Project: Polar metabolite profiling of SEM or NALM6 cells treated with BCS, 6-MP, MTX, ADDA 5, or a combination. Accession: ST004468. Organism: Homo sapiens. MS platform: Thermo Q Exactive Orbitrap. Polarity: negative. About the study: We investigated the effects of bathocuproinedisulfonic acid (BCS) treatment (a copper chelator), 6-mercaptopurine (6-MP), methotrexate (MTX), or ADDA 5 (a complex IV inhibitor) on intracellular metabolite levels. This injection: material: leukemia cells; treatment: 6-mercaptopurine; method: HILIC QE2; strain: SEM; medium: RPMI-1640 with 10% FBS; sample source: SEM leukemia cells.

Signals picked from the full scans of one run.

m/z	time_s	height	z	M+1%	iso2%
426.938	540	1.0e6	-	-	-
260.993	540	5.3e5	-	-	-
276.987	540	4.8e5	-	-	-
229.987	540	4.2e5	-	-	-
320.965	540	3.2e5	-	-	-
586.993	540	2.9e5	-	-	-
273.976	540	1.8e5	-	-	-
168.014	540	2.1e6	-	-	-
335.062	540	1.5e6	-	-	-
80.965	540	6.9e5	-	-	-
133.042	540	6.3e5	-	-	-
271.057	540	4.7e5	-	-	-
276.073	540	3.2e5	-	-	-
155.994	540	3.2e5	-	-	-
377.073	540	2.7e5	-	-	-
428.095	540	2.7e5	-	-	-
325.998	540	2.1e5	-	-	-
122.992	540	2.1e5	-	-	-
364.069	540	1.9e5	1	37	-
212.003	540	1.9e5	-	-	-
483.080	540	1.7e5	-	-	-
167.006	540	1.4e5	-	-	-
351.094	540	1.3e5	-	-	-
184.026	540	1.3e5	-	-	-
419.064	541	4.9e5	1	15	-
321.081	541	4.7e5	-	-	-
465.070	541	3.2e5	1	11	-
563.950	542	1.0e6	1	24	12
137.037	542	4.6e5	-	-	-
168.055	542	3.1e5	-	-	-
199.073	542	2.0e5	-	-	-
292.075	542	1.9e5	-	-	-
167.000	542	1.7e5	-	-	-
289.068	542	1.5e5	-	-	-
387.105	542	1.4e5	-	-	-
389.084	542	1.3e5	-	-	-
169.063	543	9.0e5	-	-	-
346.056	543	6.7e5	-	-	-
145.022	543	2.4e5	-	-	-
81.046	543	1.4e5	-	-	-
375.057	543	1.3e5	-	-	-
454.057	544	1.6e5	-	-	-
407.064	544	1.6e5	-	-	-
168.044	545	4.9e5	-	-	-
409.044	545	4.8e5	1	15	-
124.000	545	4.3e5	-	-	-
266.088	545	2.9e5	-	-	-
408.060	545	2.7e5	-	-	-
128.000	545	2.4e5	-	-	-
345.028	545	1.8e5	-	-	-
445.043	545	1.8e5	-	-	-
379.033	546	2.2e5	-	-	-
362.042	546	1.4e5	-	-	-
540.054	546	1.6e6	1	17	3
391.033	546	8.5e5	1	14	-
363.038	546	5.8e5	-	-	-
383.986	546	5.4e5	1	20	12
149.037	546	5.2e5	-	-	-
102.020	546	4.8e5	-	-	-
390.037	546	2.7e5	-	-	-
188.021	546	2.6e5	-	-	-
144.032	546	2.5e5	-	-	-
333.028	546	2.2e5	-	-	-
98.025	546	2.2e5	-	-	-
274.972	546	1.8e5	-	-	-
164.058	546	1.8e5	-	-	-
281.470	546	1.8e5	-	-	-
95.980	546	1.7e5	-	-	-
662.104	547	2.1e6	1	23	6
349.059	548	1.7e6	1	9	-
151.052	548	8.9e5	-	-	-
121.031	548	5.2e5	-	-	-
317.032	548	4.5e5	-	-	-
347.043	548	4.4e5	-	-	-
449.075	548	4.3e5	1	15	-
363.057	548	4.2e5	-	-	-
348.063	548	4.1e5	-	-	-
157.125	548	3.9e5	-	-	-
121.042	548	3.5e5	-	-	-
390.049	548	3.1e5	1	16	-
341.073	548	2.4e5	-	-	-
100.040	548	2.3e5	-	-	-
109.042	548	2.2e5	-	-	-
278.998	548	1.8e5	-	-	-
290.088	548	1.8e5	-	-	-
227.202	548	1.6e5	-	-	-
316.036	548	1.6e5	-	-	-
318.052	548	1.3e5	-	-	-
219.052	548	1.3e5	-	-	-
441.089	548	1.3e5	-	-	-
409.008	548	1.3e5	-	-	-
309.916	549	1.5e5	-	-	-
89.024	549	1.5e6	-	-	-
387.038	549	6.7e5	1	6	54
88.988	549	5.2e5	-	-	-
201.022	549	4.7e5	-	-	-
131.000	549	4.1e5	-	-	-
429.049	549	3.6e5	-	-	-
609.936	549	3.4e5	1	29	-
218.031	549	3.3e5	-	-	-
76.970	549	3.2e5	-	-	-
361.022	549	2.9e5	-	-	-
280.068	549	2.6e5	-	-	-
448.079	549	2.4e5	-	-	-
233.031	549	2.4e5	-	-	-
386.042	549	2.3e5	-	-	-
394.052	549	2.0e5	-	-	-
344.009	549	1.7e5	-	-	-
396.971	549	1.7e5	-	-	-
432.061	549	1.5e5	-	-	-
403.100	549	1.5e5	-	-	-
245.078	549	1.4e5	-	-	-
406.043	549	1.4e5	-	-	-
619.098	549	1.4e5	-	-	-
389.053	549	1.3e5	-	-	-
374.042	550	2.1e6	-	-	-
199.037	551	7.6e5	-	-	-
217.036	551	5.6e5	-	-	-
373.028	551	2.7e5	-	-	-
333.047	551	2.5e5	-	-	-
421.063	551	2.2e5	-	-	-
397.111	551	2.0e5	-	-	-
262.065	551	2.0e5	-	-	-
290.052	551	1.9e5	-	-	-
233.155	551	1.8e5	-	-	-
378.068	551	1.8e5	-	-	-
456.087	551	1.7e5	-	-	-
522.089	551	1.6e5	-	-	-
506.099	551	1.5e5	-	-	-
86.000	552	1.4e6	-	-	-
272.089	552	9.5e5	-	-	-
379.052	552	8.1e5	-	-	-
146.067	552	6.1e5	-	-	-
369.057	552	5.8e5	1	5	-
369.004	552	5.3e5	1	7	-
303.466	552	5.0e5	-	-	-
126.005	552	4.3e5	-	-	-
382.063	552	3.7e5	-	-	-
264.073	552	3.6e5	-	-	-
365.036	552	2.6e5	-	-	-
461.074	552	2.3e5	-	-	-
479.086	552	2.1e5	-	-	-
217.047	554	2.2e6	-	-	-
127.053	554	1.7e6	-	-	-
300.040	554	1.6e6	-	-	-
353.062	554	1.5e6	-	-	-
332.076	554	8.1e5	-	-	-
392.064	554	5.7e5	-	-	-
393.079	554	4.2e5	1	7	-
359.026	554	3.2e5	-	-	-
409.063	554	3.1e5	-	-	-
392.037	554	2.8e5	-	-	-
231.063	555	1.2e6	-	-	-
157.015	555	1.1e6	-	-	-
230.067	555	5.4e5	-	-	-
459.088	555	4.6e5	-	-	-
350.073	555	3.8e5	-	-	-
354.996	555	2.9e5	-	-	-
391.011	555	2.9e5	-	-	-
170.010	556	1.1e6	-	-	-
322.022	556	5.7e5	-	-	-
114.029	556	5.4e5	-	-	-
467.116	556	4.0e5	-	-	-
570.998	558	1.6e6	1	23	-
364.991	558	1.4e6	1	30	-
276.987	558	9.2e5	-	-	-
260.993	558	9.0e5	-	-	-
335.043	558	5.6e5	-	-	-
347.044	558	5.1e5	-	-	-
426.938	558	3.7e5	-	-	-
408.059	558	2.2e5	-	-	-
317.052	558	1.5e5	-	-	-
362.040	558	1.3e5	-	-	-
131.036	558	1.4e6	-	-	-
353.993	558	1.3e6	-	-	-
231.052	558	4.5e5	-	-	-
390.036	558	3.8e5	-	-	-
339.057	559	7.4e5	-	-	-
389.013	559	5.9e5	-	-	-
437.020	559	3.4e5	-	-	-
346.042	559	3.1e5	-	-	-
375.003	561	1.4e6	1	14	-
229.977	561	1.1e6	-	-	-
175.967	561	1.1e6	-	-	-
73.029	561	8.6e5	-	-	-
72.993	561	7.0e5	-	-	-
234.992	561	6.7e5	-	-	-
274.057	561	5.5e5	-	-	-
540.054	561	4.8e5	-	-	-
182.010	562	2.1e6	-	-	-
112.989	562	1.9e6	-	-	-
406.009	562	1.6e6	1	24	-
393.014	562	7.6e5	-	-	-
385.089	562	4.5e5	-	-	-
359.061	562	4.2e5	-	-	-
377.073	562	3.3e5	-	-	-
253.002	564	1.1e6	-	-	-
459.087	564	4.7e5	1	7	-
410.102	564	3.8e5	-	-	-
333.068	564	3.2e5	-	-	-
131.047	565	1.5e6	-	-	-
75.009	565	8.5e5	-	-	-
391.088	565	5.3e5	-	-	-
337.041	565	5.1e5	-	-	-
423.078	565	4.1e5	-	-	-
362.109	565	3.7e5	-	-	-
409.099	567	1.4e6	-	-	-
549.058	567	6.4e5	-	-	-
139.005	567	5.4e5	-	-	-
433.063	567	4.2e5	-	-	-
364.991	567	3.8e5	-	-	-
432.061	568	8.2e5	-	-	-
361.048	568	6.6e5	-	-	-
348.058	568	6.5e5	-	-	-
115.001	568	6.2e5	-	-	-
161.047	568	5.2e5	-	-	-
374.054	568	5.1e5	-	-	-
231.051	568	4.7e5	-	-	-
259.985	568	4.6e5	-	-	-
431.077	568	4.3e5	-	-	-
373.051	568	3.8e5	-	-	-
472.056	568	3.3e5	-	-	-
682.134	568	3.1e5	-	-	-
327.047	570	1.6e6	1	21	-
337.089	570	1.2e6	-	-	-
345.058	570	8.8e5	-	-	-
242.068	570	6.3e5	-	-	-
222.044	570	5.0e5	-	-	-
128.008	570	4.7e5	-	-	-
379.089	570	3.1e5	-	-	-
496.095	570	2.7e5	-	-	-
284.268	570	2.6e5	-	-	-
507.080	570	2.4e5	-	-	-
392.092	570	2.2e5	-	-	-
288.053	570	2.1e5	1	12	-
461.075	571	6.9e5	-	-	-
169.015	571	5.8e5	-	-	-
489.070	571	3.7e5	-	-	-
571.055	571	2.7e5	-	-	-
276.987	571	2.3e5	-	-	-
495.080	571	2.2e5	-	-	-
291.994	571	1.8e5	-	-	-
255.062	572	8.0e5	1	7	-
254.992	572	3.9e5	-	-	-
373.028	572	2.2e5	-	-	-
135.058	573	7.8e5	-	-	-
291.072	573	5.0e5	1	6	-
140.037	573	3.3e5	-	-	-
259.984	573	3.2e5	-	-	-
349.042	573	3.0e5	-	-	-
460.078	573	3.0e5	-	-	-
409.008	573	2.8e5	-	-	-
243.062	573	2.6e5	-	-	-
227.068	573	2.4e5	-	-	-
367.070	573	2.2e5	-	-	-
503.080	573	2.2e5	1	21	-
314.052	573	2.2e5	-	-	-
535.075	573	2.2e5	-	-	-
114.029	573	2.2e5	-	-	-
337.079	573	2.1e5	-	-	-
115.038	573	2.0e5	-	-	-
465.070	573	2.0e5	-	-	-
226.019	573	2.0e5	-	-	-
273.092	573	1.9e5	-	-	-
310.078	573	1.9e5	-	-	-
275.093	573	1.8e5	-	-	-
248.050	573	1.8e5	-	-	-
515.115	573	1.7e5	-	-	-
447.059	573	1.7e5	-	-	-
316.037	573	1.7e5	-	-	-
281.051	573	1.7e5	-	-	-
534.959	573	1.5e5	-	-	-
292.067	574	1.2e6	1	13	-
392.052	574	6.3e5	-	-	-
229.047	574	4.3e5	-	-	-
535.027	574	4.0e5	-	-	-
125.026	574	3.9e5	-	-	-
389.034	574	3.8e5	-	-	-
338.073	574	3.4e5	-	-	-
389.084	574	3.3e5	-	-	-
187.026	574	3.2e5	-	-	-
139.005	574	3.0e5	-	-	-
397.964	574	2.8e5	-	-	-
321.083	574	2.8e5	-	-	-
233.155	574	2.6e5	-	-	-
230.067	574	2.5e5	-	-	-
360.094	574	2.0e5	-	-	-
551.071	574	1.9e5	-	-	-
322.078	574	1.8e5	-	-	-
389.054	574	1.8e5	-	-	-
278.052	574	1.8e5	-	-	-
273.073	574	1.7e5	-	-	-
341.073	574	1.6e5	-	-	-
338.093	574	1.6e5	1	17	-
233.067	574	1.6e5	-	-	-
449.094	574	1.5e5	-	-	-
348.048	574	1.4e5	-	-	-
247.046	575	1.7e6	-	-	-
321.047	575	1.6e6	1	11	-
290.990	575	8.0e5	-	-	-
121.031	575	4.2e5	-	-	-
317.032	575	3.1e5	-	-	-
468.100	575	2.8e5	-	-	-
248.078	575	2.2e5	-	-	-
251.041	575	2.1e5	-	-	-
288.084	575	1.7e5	-	-	-
228.052	575	1.7e5	-	-	-
259.057	575	1.6e5	-	-	-
395.084	575	1.5e5	-	-	-
237.062	575	1.4e5	-	-	-
236.998	575	1.3e5	-	-	-
327.034	577	2.7e5	1	12	-
175.042	577	6.5e5	-	-	-
319.079	577	5.8e5	-	-	-
141.021	577	4.7e5	-	-	-
262.057	577	3.8e5	-	-	-
155.000	577	3.6e5	-	-	-
259.046	577	3.4e5	-	-	-
407.084	577	2.9e5	-	-	-
102.020	577	2.7e5	-	-	-
505.065	577	2.2e5	-	-	-
390.998	577	1.9e5	-	-	-
331.048	577	1.7e5	-	-	-
279.061	577	1.5e5	-	-	-
376.089	577	1.5e5	-	-	-
279.072	577	1.5e5	-	-	-
575.030	577	1.4e5	-	-	-
277.944	577	1.3e5	-	-	-
250.093	578	1.3e5	-	-	-
146.052	578	7.2e5	-	-	-
249.062	578	5.3e5	1	4	-
118.016	578	2.8e5	-	-	-
86.025	578	2.6e5	-	-	-
168.013	578	2.4e5	-	-	-
393.068	578	1.5e5	-	-	-
284.041	578	1.4e5	-	-	-
319.048	578	1.4e5	-	-	-
377.073	578	1.3e5	-	-	-
407.063	578	1.3e5	-	-	-
534.123	580	7.1e5	-	-	-
344.060	580	5.6e5	-	-	-
287.041	580	3.3e5	-	-	-
408.060	580	2.9e5	1	31	-
152.061	580	1.5e6	-	-	-
130.024	580	1.2e6	-	-	-
573.032	580	1.0e6	1	28	-
74.025	580	5.9e5	-	-	-
293.051	580	4.0e5	-	-	-
333.047	580	1.8e5	-	-	-
142.016	580	1.7e5	-	-	-
174.999	580	1.6e5	-	-	-
266.088	580	1.3e5	-	-	-
227.202	580	1.3e5	-	-	-
301.057	580	1.3e5	-	-	-
233.031	580	1.3e5	-	-	-
104.036	581	9.9e5	-	-	-
550.118	581	7.6e5	-	-	-
147.044	581	5.6e5	-	-	-
405.068	581	4.5e5	-	-	-
315.081	581	4.2e5	1	25	-
208.047	581	2.9e5	-	-	-
131.025	581	2.6e5	-	-	-
172.027	581	2.5e5	-	-	-
568.130	581	2.1e5	-	-	-
291.008	581	1.9e5	-	-	-
81.046	581	1.9e5	-	-	-
589.026	582	5.7e5	1	26	10
168.029	583	1.1e6	-	-	-
324.066	583	3.3e5	-	-	-
185.970	583	2.8e5	-	-	-
295.067	583	2.1e5	-	-	-
505.144	583	1.7e5	-	-	-
396.999	584	2.1e6	1	18	4
169.993	584	1.5e6	-	-	-
78.959	584	1.1e6	-	-	-
214.049	584	1.1e6	-	-	-
276.072	584	5.5e5	-	-	-
329.112	584	4.3e5	-	-	-
358.091	584	2.8e5	-	-	-
337.041	584	2.8e5	-	-	-
108.043	584	2.2e5	-	-	-
258.062	584	2.0e5	-	-	-
535.126	584	1.7e5	-	-	-
103.060	584	1.6e5	-	-	-
230.079	584	1.6e5	-	-	-
242.080	584	1.6e5	-	-	-
366.971	584	1.4e5	-	-	-
211.002	584	1.3e5	-	-	-
427.054	585	7.2e5	1	23	-
426.057	585	1.7e5	-	-	-
168.044	586	1.0e6	-	-	-
262.018	586	7.0e5	1	12	-
353.009	586	4.1e5	-	-	-
374.085	586	3.2e5	-	-	-
580.066	586	3.2e5	1	33	7
152.013	586	2.3e5	-	-	-
551.121	586	2.3e5	1	25	-
218.068	586	2.0e5	-	-	-
121.042	586	1.7e5	-	-	-
163.075	586	1.4e5	-	-	-
